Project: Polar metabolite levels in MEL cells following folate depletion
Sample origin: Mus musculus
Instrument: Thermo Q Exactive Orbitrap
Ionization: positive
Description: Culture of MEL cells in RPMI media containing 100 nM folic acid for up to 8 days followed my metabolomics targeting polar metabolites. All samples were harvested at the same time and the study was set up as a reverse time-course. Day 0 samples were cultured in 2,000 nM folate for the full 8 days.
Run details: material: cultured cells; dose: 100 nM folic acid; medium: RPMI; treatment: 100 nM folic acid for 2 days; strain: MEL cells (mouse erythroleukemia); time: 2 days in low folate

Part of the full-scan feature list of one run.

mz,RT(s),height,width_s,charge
330.072,583,6.2e6,14,1
162.076,583,1.3e6,14,-
346.046,583,1.2e6,10,-
425.044,583,1.1e6,14,1
308.234,583,8.4e5,7,-
298.097,584,2.4e6,15,-
184.063,586,4.9e6,14,-
615.174,586,3.9e6,11,-
76.039,586,3.6e6,11,-
148.053,586,2.1e6,11,-
252.108,586,1.9e6,10,1
513.139,587,1.6e6,11,1
491.157,588,9.5e6,9,1
216.063,588,6.1e6,14,-
184.073,590,1.5e9,18,1
367.139,590,7.6e7,11,1
102.055,590,1.3e7,11,1
206.055,590,6.7e6,20,1
185.071,590,5.1e6,16,-
148.066,590,4.3e6,16,-
125.000,590,3.4e6,16,-
148.012,590,1.4e6,18,-
399.129,590,1.3e6,9,-
222.029,590,1.3e6,16,-
148.060,592,7.8e8,16,1
130.050,592,8.5e7,18,1
84.044,592,1.6e7,11,1
184.083,592,1.0e7,14,-
258.110,592,7.8e6,5,1
154.074,592,3.4e6,14,-
184.139,592,2.7e6,14,-
149.058,592,2.6e6,16,-
74.096,592,2.0e6,14,-
184.090,592,1.6e6,14,-
131.034,592,9.9e5,14,-
353.108,593,1.3e6,10,1
262.050,595,1.2e7,23,1
148.108,595,1.7e6,11,-
317.082,595,1.6e6,11,1
98.984,595,1.5e6,11,-
389.121,595,1.2e6,11,-
170.042,595,1.1e6,11,-
427.106,595,8.5e5,11,-
333.060,595,8.3e5,8,1
148.067,597,4.3e6,9,-
265.111,597,1.2e6,39,-
211.056,597,8.3e5,11,-
280.102,601,1.2e7,11,1
262.092,601,1.6e6,11,1
336.140,601,9.2e5,11,1
134.045,604,1.3e7,11,1
139.055,604,1.3e6,11,-
88.039,604,1.2e6,14,-
116.034,604,1.2e6,11,-
428.036,608,7.5e6,14,1
522.136,611,2.0e6,11,1
361.051,611,1.6e6,11,1
489.114,612,1.5e7,13,1
339.069,613,4.2e7,11,1
74.096,613,3.2e6,20,-
234.108,613,1.4e6,18,1
677.132,613,1.1e6,9,1
296.064,615,1.3e7,11,1
118.086,615,4.6e6,526,-
315.058,615,4.0e6,11,1
138.055,615,9.7e5,9,-
348.070,615,9.1e5,19,1
608.089,617,1.6e7,16,1
245.113,617,8.4e6,16,1
204.086,620,4.9e6,16,1
615.154,620,1.8e6,14,1
630.071,620,1.3e6,16,1
324.059,620,1.3e6,13,1
625.115,620,1.1e6,14,1
260.053,624,3.1e6,10,1
231.097,631,5.7e6,16,1
349.054,633,3.0e6,10,1
241.031,633,1.2e6,14,-
146.165,633,9.9e5,16,1
314.074,640,1.3e6,12,1
335.073,651,4.1e6,12,1
223.075,652,1.1e6,14,1
243.026,657,2.5e6,21,1
261.037,658,1.9e6,10,1
273.037,659,2.6e6,15,1
627.948,663,1.6e6,16,1
508.003,666,5.3e7,15,1
529.972,666,2.0e7,15,1
570.998,666,1.1e7,16,1
287.063,666,9.5e6,15,1
428.036,666,2.8e6,18,-
546.999,666,2.2e6,15,1
545.949,666,1.2e6,11,1
551.954,666,8.7e5,18,1
136.062,668,1.3e6,25,1
212.095,673,1.2e7,51,1
405.009,673,6.1e6,13,1
584.088,673,5.0e6,14,1
422.035,673,3.5e6,11,1
195.977,673,2.1e6,14,-
348.070,673,1.4e6,23,1
744.082,675,1.3e6,16,1
291.129,676,3.1e6,12,1
191.066,677,1.5e6,16,1
123.055,679,1.9e6,25,1
261.037,685,2.8e6,13,1
278.063,685,2.5e6,13,1
283.018,685,1.1e6,13,1
427.095,686,6.5e6,12,1
225.016,686,2.7e6,14,1
243.026,686,1.9e6,14,1
431.102,686,1.6e6,12,1
127.039,686,1.4e6,14,1
207.005,686,8.6e5,14,-
362.119,688,1.9e6,13,1
187.000,689,1.3e6,14,-
375.114,690,1.8e7,13,1
470.080,691,5.4e6,13,1
242.641,691,4.9e6,16,2
203.150,698,4.6e6,19,1
467.996,707,3.0e6,13,1
489.966,707,2.3e6,14,1
344.108,710,1.1e6,13,1
613.158,714,2.2e7,14,1
307.083,714,4.3e6,10,2
616.161,714,1.9e6,14,1
635.141,714,1.2e6,14,1
619.166,714,9.3e5,14,1
277.103,717,1.3e6,12,1
157.170,719,1.1e6,91,-
263.087,724,1.2e6,14,1
520.971,725,1.1e6,13,1
499.002,726,1.7e6,12,1
249.071,726,9.3e5,14,1
506.944,729,7.3e6,14,1
547.971,729,3.2e6,13,1
444.031,729,1.0e6,24,-
502.002,731,1.3e7,13,1
484.975,731,1.1e7,13,1
341.003,731,4.6e6,16,1
523.971,731,2.3e6,14,1
524.955,731,9.6e5,14,1
322.992,732,4.5e6,15,1
310.008,735,1.6e6,15,1
256.030,736,2.3e6,14,1
238.092,738,1.7e6,16,1
297.056,738,1.4e6,14,1
210.061,738,1.4e6,12,1
215.016,738,1.1e6,14,1
353.003,742,8.3e5,14,1
189.160,745,2.8e6,19,1
483.991,747,7.2e6,13,1
505.960,747,3.2e6,14,1
390.959,762,1.3e6,22,-
161.128,766,1.6e6,9,-
357.249,768,1.2e6,25,1
161.128,775,3.7e6,14,1
306.075,779,1.6e6,14,1
523.998,787,4.6e6,13,1
545.966,787,1.7e6,13,1
563.977,787,9.9e5,16,1
455.081,794,4.7e6,13,1
714.642,799,1.1e6,39,-
714.726,799,1.1e6,31,-
714.559,808,9.0e5,37,-
74.096,812,4.4e6,24,-
246.181,823,2.3e6,21,1
144.982,823,1.1e6,256,1
147.113,824,2.9e6,19,1
155.127,826,3.4e6,13,-
74.096,832,4.0e6,6,-
175.119,839,7.8e6,6,-
127.098,851,1.1e6,7,-
127.098,857,2.1e6,6,-
175.111,858,9.0e5,10,-
175.119,861,1.4e8,25,1
130.097,861,3.7e6,18,1
146.165,861,2.9e6,234,1
349.230,861,2.1e6,12,1
185.127,863,9.1e6,25,-
74.096,863,4.8e6,35,-
176.116,863,2.0e6,25,1
197.101,863,1.4e6,22,-
175.127,864,8.5e5,13,-
127.098,867,2.0e6,13,1
74.096,891,4.7e6,12,-
74.096,897,4.8e6,8,-
74.096,907,4.6e6,9,-
152.047,907,8.6e5,534,-
74.096,913,4.4e6,11,-
74.096,924,4.4e6,8,-
74.097,925,3.7e6,6,-
74.096,940,4.2e6,11,-
74.096,948,4.1e6,9,-
74.096,953,4.1e6,6,-
74.096,957,4.3e6,5,-
74.096,960,4.1e6,5,-
74.096,971,4.7e6,14,-
74.096,975,4.3e6,6,-
74.096,983,3.9e6,11,-
